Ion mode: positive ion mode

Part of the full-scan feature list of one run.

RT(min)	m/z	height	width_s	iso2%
2.25	538.121	5.3e2	4	-
2.27	140.994	1.1e2	4	-
2.33	146.061	3.7e2	7	-
2.33	247.985	1.7e2	5	-
2.34	226.067	3.3e2	4	-
2.36	210.072	1.8e2	5	-
2.39	186.967	1.6e2	19	-
2.40	113.963	1.3e2	185	-
2.49	166.080	8.5e2	3	-
2.49	120.077	5.6e2	4	-
2.50	240.045	1.2e2	4	-
2.50	197.041	2.9e2	4	-
2.52	520.978	5.1e2	8	50
2.52	385.100	4.7e2	8	-
2.52	146.058	3.9e2	9	-
2.52	223.050	3.0e2	8	7
2.52	517.970	1.9e2	8	-
2.52	518.973	1.6e2	8	-
2.54	534.958	1.1e2	10	-
2.64	220.114	2.4e2	3	-
2.72	186.966	1.4e2	8	-
2.75	158.960	1.8e2	185	-
2.79	536.016	1.7e2	4	-
2.79	538.016	1.1e2	3	-
2.80	192.139	1.5e2	3	-
2.87	570.093	1.6e2	3	-
2.91	246.970	1.1e2	5	-
2.92	287.998	1.4e2	3	-
2.92	246.973	1.2e2	4	-
2.94	140.993	1.1e2	30	-
3.00	485.112	5.9e2	3	-
3.05	477.975	2.1e2	4	53
3.08	381.065	1.1e2	3	-
3.11	186.967	1.4e2	13	-
3.14	188.065	7.2e2	3	-
3.14	205.092	4.9e2	3	-
3.15	189.072	1.0e2	5	-
3.21	445.055	1.2e2	3	-
3.22	141.958	1.3e2	16	-
3.32	552.027	3.6e2	3	26
